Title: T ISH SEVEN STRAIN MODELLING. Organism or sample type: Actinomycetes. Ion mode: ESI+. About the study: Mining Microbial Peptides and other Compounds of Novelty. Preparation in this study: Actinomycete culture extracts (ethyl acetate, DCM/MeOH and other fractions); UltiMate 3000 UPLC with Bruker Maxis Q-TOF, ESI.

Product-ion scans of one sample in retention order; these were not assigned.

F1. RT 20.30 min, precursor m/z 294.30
mz | height
73.57 | 6
73.57 | 14
83.00 | 6
87.39 | 6
87.42 | 4
183.49 | 4
196.50 | 4
196.55 | 9
196.58 | 8
196.63 | 33
196.68 | 6
196.71 | 11
201.92 | 15
202.01 | 57
202.09 | 15
221.30 | 100
294.30 | 44
294.33 | 11

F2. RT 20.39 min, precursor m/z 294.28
mz | height
73.57 | 16
82.99 | 6
87.39 | 6
172.70 | 3
196.56 | 11
196.59 | 7
196.63 | 34
196.68 | 5
196.72 | 12
196.73 | 4
201.92 | 15
202.01 | 57
202.09 | 15
221.30 | 100
294.29 | 49

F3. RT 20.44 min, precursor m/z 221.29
mz | height
73.57 | 12
73.57 | 7
82.99 | 6
87.37 | 3
87.40 | 7
124.36 | 3
136.51 | 3
143.58 | 3
183.35 | 3
183.57 | 3
196.48 | 3
196.56 | 10
196.59 | 7
196.64 | 31
196.69 | 7
196.72 | 8
201.92 | 14
202.01 | 57
202.09 | 15
203.02 | 3
206.89 | 3
221.29 | 100

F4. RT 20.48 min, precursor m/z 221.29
mz | height
60.02 | 2
64.93 | 2
73.57 | 14
83.00 | 5
85.11 | 2
87.40 | 6
125.06 | 3
136.91 | 2
145.99 | 3
172.58 | 3
182.85 | 3
183.57 | 3
196.56 | 11
196.64 | 33
196.72 | 9
201.92 | 16
202.00 | 56
221.30 | 100

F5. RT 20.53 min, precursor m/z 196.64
mz | height
55.33 | 53
73.58 | 63
79.41 | 9
83.00 | 20
84.97 | 8
87.37 | 13
87.39 | 22
87.42 | 13
89.95 | 8
129.03 | 9
129.06 | 8
153.33 | 10
170.83 | 9
196.51 | 10
196.54 | 10
196.56 | 30
196.59 | 23
196.64 | 100
196.65 | 15
196.68 | 19
196.72 | 33
196.73 | 11

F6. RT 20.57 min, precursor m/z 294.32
mz | height
83.00 | 5
87.39 | 6
183.55 | 4
196.55 | 10
196.63 | 32
196.71 | 10
202.01 | 56
221.32 | 100
294.29 | 46

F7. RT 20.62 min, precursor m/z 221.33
mz | height
55.04 | 2
57.97 | 2
73.57 | 11
75.05 | 2
83.00 | 6
87.39 | 8
89.92 | 3
120.04 | 3
166.96 | 3
178.11 | 2
183.55 | 4
196.56 | 11
196.63 | 31
196.71 | 11
202.01 | 57
205.71 | 3
221.33 | 100

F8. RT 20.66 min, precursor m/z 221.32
mz | height
54.05 | 2
73.57 | 17
76.87 | 3
83.00 | 5
87.39 | 7
89.94 | 2
94.02 | 2
118.96 | 2
136.24 | 3
144.48 | 3
196.50 | 4
196.55 | 11
196.64 | 32
196.71 | 10
196.77 | 4
201.92 | 15
202.01 | 58
202.09 | 14
211.11 | 2
221.32 | 100

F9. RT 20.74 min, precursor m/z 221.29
mz | height
68.72 | 3
73.57 | 13
73.58 | 4
82.99 | 5
87.37 | 4
87.39 | 6
109.75 | 3
137.99 | 3
180.11 | 3
183.46 | 3
196.48 | 3
196.56 | 11
196.59 | 8
196.64 | 30
196.66 | 6
196.69 | 5
196.72 | 9
201.93 | 15
202.01 | 56
202.09 | 14
203.76 | 3
221.30 | 100

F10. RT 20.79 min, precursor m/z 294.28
mz | height
73.57 | 16
82.99 | 6
87.39 | 7
196.55 | 11
196.58 | 7
196.63 | 33
196.68 | 5
196.71 | 10
201.92 | 15
202.01 | 55
202.09 | 15
221.31 | 100
294.29 | 50

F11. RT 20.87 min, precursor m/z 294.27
mz | height
73.57 | 14
82.99 | 5
87.37 | 4
87.39 | 6
140.49 | 3
183.53 | 3
196.55 | 10
196.58 | 7
196.63 | 34
196.71 | 11
201.92 | 16
202.01 | 54
202.09 | 15
221.30 | 100
221.33 | 3
294.28 | 48

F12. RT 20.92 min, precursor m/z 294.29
mz | height
73.57 | 3
73.57 | 10
83.00 | 6
87.37 | 3
87.39 | 6
196.55 | 9
196.59 | 8
196.63 | 32
196.68 | 7
196.71 | 9
201.92 | 14
202.01 | 56
202.09 | 15
221.31 | 100
294.23 | 3
294.29 | 37
294.31 | 21

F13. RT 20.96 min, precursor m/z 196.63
mz | height
55.33 | 47
72.10 | 7
73.58 | 33
82.99 | 18
84.94 | 6
87.39 | 25
125.07 | 7
134.01 | 6
138.11 | 8
183.24 | 7
183.53 | 11
196.56 | 31
196.64 | 100
196.72 | 27

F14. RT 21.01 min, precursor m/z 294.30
mz | height
73.58 | 18
82.99 | 5
87.39 | 6
183.53 | 3
196.55 | 9
196.63 | 32
196.71 | 9
202.01 | 58
221.31 | 100
294.31 | 50

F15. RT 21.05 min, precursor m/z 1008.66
mz | height
294.32 | 100
312.02 | 8
331.98 | 40
359.55 | 6
363.84 | 6
370.83 | 6
416.92 | 6
432.78 | 7
560.39 | 7
561.94 | 10
565.44 | 6
577.44 | 6
630.21 | 6
633.08 | 6
667.45 | 8
685.45 | 46
786.52 | 20
809.28 | 11
857.90 | 13
878.25 | 7
996.72 | 6
998.53 | 7

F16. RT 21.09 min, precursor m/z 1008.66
mz | height
291.31 | 6
294.26 | 11
294.32 | 100
312.01 | 9
331.98 | 43
333.34 | 6
359.55 | 9
557.33 | 7
560.40 | 6
561.94 | 13
565.25 | 6
650.84 | 6
685.45 | 66
786.51 | 16
809.29 | 6
857.91 | 13
876.39 | 6
877.56 | 8
895.57 | 16
979.64 | 7
994.94 | 6
998.53 | 8

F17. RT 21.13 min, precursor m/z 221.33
mz | height
73.57 | 17
82.99 | 5
87.37 | 3
87.39 | 7
140.39 | 3
175.42 | 2
183.53 | 3
196.54 | 3
196.55 | 10
196.58 | 8
196.60 | 4
196.63 | 31
196.68 | 4
196.71 | 11
201.92 | 16
202.01 | 54
202.09 | 15
202.17 | 3
206.65 | 2
208.77 | 2
215.55 | 3
221.33 | 100

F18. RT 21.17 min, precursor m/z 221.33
mz | height
73.57 | 16
73.57 | 3
83.00 | 8
87.37 | 3
87.39 | 6
87.41 | 5
103.13 | 3
129.22 | 3
137.56 | 3
183.52 | 4
196.50 | 4
196.55 | 10
196.58 | 8
196.63 | 31
196.66 | 6
196.68 | 4
196.71 | 10
196.79 | 3
201.92 | 17
202.00 | 56
202.09 | 16
221.33 | 100

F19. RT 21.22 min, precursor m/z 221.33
mz | height
64.05 | 3
73.56 | 3
73.57 | 4
73.57 | 15
73.58 | 3
74.27 | 3
83.00 | 6
87.37 | 3
87.39 | 7
111.04 | 3
135.25 | 3
140.47 | 3
196.55 | 11
196.59 | 9
196.63 | 32
196.68 | 8
196.71 | 10
196.73 | 3
201.92 | 16
202.01 | 57
202.09 | 14
221.33 | 100

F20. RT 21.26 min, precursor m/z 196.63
mz | height
55.33 | 54
63.82 | 8
64.92 | 7
73.57 | 14
73.57 | 27
73.57 | 39
83.00 | 21
87.39 | 20
112.34 | 7
121.44 | 8
129.60 | 8
183.07 | 10
183.51 | 11
192.74 | 8
196.55 | 31
196.58 | 22
196.63 | 100
196.68 | 16
196.71 | 32

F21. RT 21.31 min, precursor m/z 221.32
mz | height
60.68 | 3
65.51 | 3
68.07 | 2
73.58 | 16
77.61 | 3
80.95 | 3
83.00 | 5
87.39 | 8
154.17 | 3
154.55 | 3
196.55 | 10
196.63 | 32
196.71 | 11
202.00 | 58
221.32 | 100

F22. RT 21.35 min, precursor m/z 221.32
mz | height
54.04 | 2
73.58 | 15
81.10 | 2
83.00 | 7
87.39 | 7
115.06 | 2
124.12 | 2
183.50 | 4
196.49 | 3
196.54 | 11
196.62 | 31
196.70 | 13
202.00 | 56
202.98 | 2
221.33 | 100

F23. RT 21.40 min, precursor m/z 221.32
mz | height
73.58 | 16
83.00 | 6
87.37 | 3
87.39 | 6
87.41 | 4
134.47 | 3
173.41 | 3
182.85 | 3
183.50 | 4
188.94 | 3
196.50 | 3
196.55 | 10
196.58 | 8
196.63 | 33
196.67 | 5
196.71 | 10
196.73 | 3
201.92 | 15
202.00 | 57
202.09 | 17
221.30 | 3
221.32 | 100

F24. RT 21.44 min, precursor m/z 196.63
mz | height
54.05 | 6
55.33 | 49
56.01 | 6
65.00 | 7
73.57 | 37
83.00 | 13
87.39 | 20
125.12 | 7
143.53 | 9
154.85 | 8
192.01 | 7
196.55 | 33
196.63 | 100
196.71 | 32

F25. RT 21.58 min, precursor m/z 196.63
mz | height
55.33 | 53
66.41 | 7
71.68 | 8
73.57 | 51
83.00 | 20
87.39 | 22
130.05 | 8
196.55 | 31
196.63 | 100
196.71 | 29

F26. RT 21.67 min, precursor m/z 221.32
mz | height
51.63 | 2
58.42 | 3
63.53 | 3
69.87 | 2
73.58 | 17
83.00 | 5
87.39 | 7
90.17 | 2
117.19 | 3
168.12 | 3
196.53 | 3
196.54 | 9
196.58 | 8
196.62 | 32
196.67 | 7
196.70 | 10
196.72 | 3
201.91 | 15
202.00 | 57
202.08 | 15
202.16 | 3
221.33 | 100

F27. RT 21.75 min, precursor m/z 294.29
mz | height
73.57 | 15
82.99 | 7
87.37 | 3
87.39 | 8
196.55 | 10
196.63 | 33
196.71 | 9
202.00 | 55
221.31 | 100
294.29 | 49

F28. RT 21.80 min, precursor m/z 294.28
mz | height
73.57 | 15
82.99 | 6
87.39 | 7
196.55 | 11
196.63 | 31
196.71 | 9
202.00 | 57
221.32 | 100
294.29 | 47

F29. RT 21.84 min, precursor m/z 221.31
mz | height
67.82 | 3
73.57 | 15
73.58 | 5
82.99 | 5
87.36 | 4
87.39 | 6
89.90 | 3
123.25 | 3
138.00 | 3
183.49 | 3
189.48 | 3
196.49 | 4
196.54 | 10
196.57 | 8
196.62 | 31
196.67 | 6
196.70 | 12
201.92 | 14
202.00 | 56
202.08 | 16
221.29 | 3
221.32 | 100

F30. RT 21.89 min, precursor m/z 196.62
mz | height
52.30 | 9
55.33 | 47
73.57 | 12
73.57 | 38
73.58 | 22
82.99 | 18
87.36 | 11
87.39 | 20
87.41 | 10
119.88 | 7
135.97 | 7
156.84 | 7
161.84 | 7
183.42 | 12
193.99 | 7
196.52 | 12
196.54 | 31
196.57 | 27
196.62 | 100
196.65 | 11
196.67 | 14
196.70 | 33

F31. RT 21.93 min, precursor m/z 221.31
mz | height
50.34 | 3
60.54 | 3
64.93 | 2
73.57 | 16
75.37 | 3
83.00 | 6
87.39 | 5
87.41 | 3
95.75 | 3
134.25 | 3
173.05 | 3
183.49 | 4
196.54 | 10
196.57 | 9
196.62 | 32
196.67 | 7
196.70 | 9
201.91 | 15
202.00 | 56
202.08 | 16
203.69 | 3
221.32 | 100

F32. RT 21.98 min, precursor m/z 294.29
mz | height
73.57 | 13
83.00 | 6
87.39 | 7
183.49 | 4
196.54 | 10
196.62 | 32
196.70 | 10
201.91 | 15
202.00 | 58
221.31 | 100
294.28 | 46

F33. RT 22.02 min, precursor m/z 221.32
mz | height
56.94 | 2
73.57 | 13
82.74 | 3
83.00 | 5
87.39 | 5
89.89 | 3
116.94 | 2
182.98 | 2
183.48 | 3
189.19 | 2
196.54 | 10
196.62 | 32
196.70 | 11
202.00 | 55
202.08 | 15
221.32 | 100

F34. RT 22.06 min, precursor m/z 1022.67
mz | height
294.32 | 63
332.00 | 24
441.27 | 12
554.35 | 10
559.89 | 5
561.04 | 6
561.81 | 6
582.41 | 12
663.47 | 5
667.44 | 12
681.48 | 7
685.45 | 100
778.49 | 6
786.48 | 13
794.57 | 7
809.39 | 5
857.90 | 8
858.12 | 5
863.57 | 8
891.58 | 14
909.59 | 23
986.66 | 7

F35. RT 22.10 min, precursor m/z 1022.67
mz | height
294.31 | 65
332.00 | 21
441.27 | 8
469.33 | 5
554.36 | 6
561.04 | 6
561.81 | 9
564.39 | 5
582.41 | 8
667.44 | 13
681.49 | 6
685.45 | 100
778.49 | 5
786.47 | 10
807.95 | 5
857.74 | 5
863.59 | 7
873.58 | 6
891.58 | 16
909.58 | 15
986.66 | 9
998.31 | 4

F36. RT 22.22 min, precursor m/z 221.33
mz | height
73.56 | 17
83.00 | 6
87.36 | 4
87.39 | 6
94.58 | 3
96.70 | 3
124.31 | 3
145.82 | 2
196.54 | 9
196.57 | 6
196.58 | 4
196.62 | 33
196.67 | 7
196.70 | 10
196.72 | 3
196.78 | 2
198.58 | 3
201.91 | 16
201.99 | 56
202.08 | 16
221.33 | 100
221.35 | 3

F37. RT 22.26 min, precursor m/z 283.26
mz | height
72.65 | 3
73.57 | 11
83.00 | 5
87.39 | 7
87.41 | 4
196.49 | 3
196.54 | 10
196.57 | 7
196.62 | 31
196.67 | 6
196.70 | 10
201.91 | 15
201.99 | 56
202.08 | 16
221.33 | 100
283.26 | 5

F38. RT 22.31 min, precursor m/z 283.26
mz | height
73.57 | 8
73.58 | 14
83.00 | 5
87.39 | 5
196.49 | 4
196.52 | 4
196.54 | 8
196.57 | 10
196.62 | 32
196.66 | 6
196.70 | 10
201.90 | 16
201.99 | 56
202.07 | 15
202.15 | 4
221.31 | 100
283.26 | 6

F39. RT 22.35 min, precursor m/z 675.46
mz | height
196.49 | 4
196.54 | 12
196.57 | 7
196.62 | 32
196.64 | 4
196.66 | 5
196.70 | 11
201.90 | 15
201.99 | 55
202.07 | 15
221.32 | 100
221.34 | 6
294.26 | 9
294.29 | 47
331.98 | 18
419.22 | 9
561.03 | 4
561.41 | 5
561.80 | 6
562.18 | 5

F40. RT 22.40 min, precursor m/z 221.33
mz | height
51.95 | 2
73.57 | 15
83.00 | 7
87.39 | 7
173.01 | 3
182.83 | 2
183.18 | 3
192.06 | 3
196.54 | 10
196.62 | 33
196.70 | 10
201.99 | 58
221.33 | 100

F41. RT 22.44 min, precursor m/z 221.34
mz | height
73.57 | 6
73.57 | 15
73.58 | 6
82.99 | 4
87.38 | 7
87.41 | 3
95.32 | 3
119.38 | 3
120.79 | 3
151.99 | 2
196.53 | 10
196.57 | 9
196.61 | 34
196.66 | 5
196.69 | 10
201.90 | 15
201.96 | 2
201.98 | 56
202.07 | 14
202.34 | 3
221.34 | 100
221.37 | 3

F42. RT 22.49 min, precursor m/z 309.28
mz | height
82.99 | 6
87.36 | 5
87.38 | 8
87.41 | 3
183.48 | 4
196.53 | 10
196.57 | 9
196.62 | 33
196.66 | 6
196.70 | 11
201.90 | 14
201.99 | 59
202.07 | 15
221.33 | 100
294.25 | 16
294.28 | 41
294.35 | 3

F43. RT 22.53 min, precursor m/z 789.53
mz | height
221.33 | 100
294.30 | 47
294.33 | 9
312.02 | 4
331.97 | 18
359.65 | 4
363.84 | 4
507.28 | 19
508.28 | 4
560.27 | 4
561.02 | 4
561.79 | 6
786.44 | 9

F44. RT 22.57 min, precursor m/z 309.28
mz | height
83.00 | 6
87.38 | 5
183.49 | 4
196.53 | 11
196.61 | 32
196.69 | 9
201.99 | 55
221.34 | 100
294.28 | 45

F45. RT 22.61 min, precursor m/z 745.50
mz | height
196.52 | 3
196.53 | 12
196.57 | 8
196.61 | 33
196.66 | 5
196.70 | 11
201.90 | 16
201.99 | 57
202.07 | 14
221.31 | 100
294.27 | 46
331.98 | 18
359.45 | 4
463.25 | 15
560.26 | 3
561.81 | 4

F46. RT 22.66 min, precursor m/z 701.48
mz | height
183.48 | 4
196.53 | 10
196.56 | 8
196.61 | 31
196.63 | 5
196.66 | 5
196.69 | 11
201.91 | 16
201.99 | 56
202.07 | 16
221.32 | 100
221.35 | 3
294.22 | 8
294.25 | 46
312.02 | 5
331.99 | 19
359.66 | 3
363.85 | 5
419.22 | 11
559.88 | 4
560.28 | 4
561.81 | 6

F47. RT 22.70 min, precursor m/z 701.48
mz | height
196.54 | 10
196.57 | 8
196.62 | 33
196.67 | 6
196.70 | 10
201.91 | 14
201.99 | 56
202.07 | 14
221.32 | 100
294.29 | 45
294.33 | 8
294.36 | 5
312.02 | 4
331.98 | 18
363.85 | 4
419.22 | 13
420.23 | 4
560.28 | 3
561.05 | 5
561.82 | 5
701.47 | 4

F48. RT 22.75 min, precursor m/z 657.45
mz | height
183.41 | 3
183.49 | 4
196.53 | 12
196.57 | 7
196.61 | 33
196.66 | 4
196.70 | 10
201.90 | 15
201.99 | 55
202.07 | 16
221.20 | 3
221.32 | 100
294.28 | 48
294.31 | 9
331.98 | 18
359.66 | 3
363.85 | 4
375.20 | 9
559.89 | 4
560.27 | 3
561.82 | 6
562.20 | 3

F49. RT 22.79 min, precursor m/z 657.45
mz | height
183.49 | 4
196.53 | 12
196.57 | 8
196.61 | 31
196.65 | 3
196.66 | 7
196.69 | 11
201.90 | 16
201.99 | 56
202.07 | 15
221.32 | 100
294.26 | 7
294.29 | 47
294.36 | 4
331.99 | 17
359.67 | 3
363.86 | 4
375.20 | 8
559.52 | 4
559.91 | 4
561.05 | 4
561.82 | 5

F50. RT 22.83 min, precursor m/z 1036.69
mz | height
294.31 | 51
312.01 | 5
331.98 | 19
441.27 | 8
554.36 | 6
561.46 | 4
561.84 | 5
578.41 | 5
596.42 | 9
667.43 | 15
677.47 | 5
685.45 | 100
695.50 | 7
786.45 | 8
792.51 | 6
808.57 | 7
858.16 | 8
877.61 | 9
887.58 | 5
905.59 | 14
923.60 | 15
1000.68 | 6

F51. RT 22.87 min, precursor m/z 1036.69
mz | height
294.29 | 28
294.33 | 7
331.99 | 11
441.27 | 10
465.33 | 4
483.34 | 4
554.36 | 7
578.42 | 5
596.42 | 9
659.47 | 4
667.44 | 18
677.48 | 4
685.45 | 100
695.49 | 8
786.44 | 5
792.51 | 6
808.58 | 8
877.59 | 10
887.58 | 5
905.59 | 14
923.61 | 18
1000.67 | 7

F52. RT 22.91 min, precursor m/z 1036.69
mz | height
294.31 | 37
331.99 | 18
441.27 | 12
554.35 | 11
578.42 | 6
596.42 | 11
597.43 | 7
667.44 | 13
668.44 | 9
685.45 | 100
686.45 | 58
695.49 | 7
786.43 | 8
808.57 | 8
857.70 | 6
877.61 | 9
878.60 | 8
905.59 | 12
906.59 | 11
923.60 | 12
924.61 | 11
1001.67 | 7

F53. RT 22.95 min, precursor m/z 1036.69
mz | height
294.28 | 64
331.99 | 23
441.27 | 13
561.85 | 8
596.43 | 11
597.42 | 7
667.44 | 16
668.45 | 12
685.45 | 100
686.45 | 71
695.50 | 6
786.44 | 8
809.58 | 9
857.84 | 8
877.59 | 10
878.59 | 9
888.59 | 8
905.60 | 11
906.60 | 19
923.61 | 11
924.61 | 16
1001.66 | 6

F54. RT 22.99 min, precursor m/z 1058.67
mz | height
294.32 | 99
331.98 | 36
359.49 | 7
359.68 | 8
391.27 | 24
463.25 | 33
481.26 | 19
561.85 | 9
594.35 | 38
671.47 | 9
707.43 | 68
742.51 | 40
786.45 | 14
814.49 | 100
815.50 | 13
832.50 | 24
857.81 | 10
858.38 | 8
876.88 | 7
945.59 | 59
986.69 | 33
1030.66 | 13

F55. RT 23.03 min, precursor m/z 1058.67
mz | height
294.21 | 13
294.29 | 100
294.35 | 13
312.01 | 8
331.98 | 50
391.27 | 19
463.25 | 33
481.26 | 14
561.09 | 8
561.85 | 15
594.34 | 28
707.43 | 61
742.51 | 46
786.45 | 21
809.36 | 10
814.49 | 90
832.50 | 26
857.91 | 21
945.59 | 60
986.70 | 21
998.40 | 10
1030.67 | 13

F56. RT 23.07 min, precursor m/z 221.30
mz | height
73.58 | 18
78.43 | 3
82.99 | 6
87.36 | 3
87.38 | 7
95.82 | 3
112.81 | 3
140.27 | 3
150.75 | 3
196.54 | 9
196.57 | 7
196.62 | 33
196.66 | 6
196.69 | 12
201.90 | 15
201.97 | 4
201.99 | 58
202.01 | 3
202.07 | 16
202.34 | 3
221.28 | 4
221.31 | 100

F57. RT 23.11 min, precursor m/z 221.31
mz | height
73.58 | 14
83.00 | 7
87.39 | 6
93.60 | 3
182.78 | 2
183.07 | 3
183.43 | 3
196.54 | 9
196.62 | 31
196.70 | 10
201.99 | 57
211.05 | 2
221.31 | 100

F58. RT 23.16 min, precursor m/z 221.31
mz | height
73.58 | 15
73.58 | 7
73.58 | 3
82.99 | 6
87.39 | 6
87.40 | 3
87.41 | 3
114.55 | 3
138.00 | 3
194.09 | 2
196.49 | 4
196.54 | 10
196.57 | 7
196.62 | 32
196.65 | 4
196.67 | 7
196.70 | 10
196.72 | 4
201.91 | 16
201.99 | 58
202.07 | 16
221.31 | 100

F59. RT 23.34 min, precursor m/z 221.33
mz | height
53.20 | 3
70.10 | 2
73.56 | 8
73.57 | 10
77.92 | 2
83.00 | 5
87.39 | 7
100.89 | 3
125.12 | 2
141.16 | 2
177.68 | 2
196.54 | 8
196.62 | 31
196.70 | 9
201.99 | 56
203.07 | 3
221.33 | 100

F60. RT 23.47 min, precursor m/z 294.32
mz | height
73.58 | 19
83.00 | 5
87.39 | 5
87.41 | 4
182.88 | 3
183.46 | 4
183.53 | 3
196.49 | 4
196.52 | 4
196.54 | 10
196.57 | 7
196.62 | 33
196.65 | 3
196.66 | 5
196.70 | 11
196.78 | 3
201.91 | 16
201.99 | 57
202.07 | 15
221.33 | 100
294.30 | 50

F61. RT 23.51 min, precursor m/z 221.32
mz | height
73.58 | 15
82.99 | 5
87.36 | 3
87.38 | 9
95.04 | 3
138.00 | 3
157.94 | 3
183.46 | 4
183.53 | 3
196.54 | 10
196.57 | 8
196.62 | 33
196.66 | 4
196.70 | 9
196.71 | 3
201.91 | 15
201.99 | 56
202.01 | 3
202.07 | 15
202.16 | 3
221.32 | 100
221.35 | 4

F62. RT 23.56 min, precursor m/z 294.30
mz | height
73.58 | 14
82.99 | 6
87.38 | 6
183.53 | 3
196.49 | 3
196.54 | 10
196.62 | 32
196.70 | 10
201.99 | 56
221.33 | 100
294.31 | 46

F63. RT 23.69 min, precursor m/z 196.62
mz | height
51.92 | 7
54.84 | 8
55.33 | 51
73.58 | 47
82.99 | 19
87.36 | 14
87.38 | 20
87.41 | 12
97.86 | 8
132.22 | 8
139.99 | 7
183.47 | 8
183.54 | 9
193.05 | 8
196.48 | 9
196.52 | 13
196.53 | 33
196.56 | 25
196.61 | 100
196.66 | 15
196.69 | 32
196.77 | 7
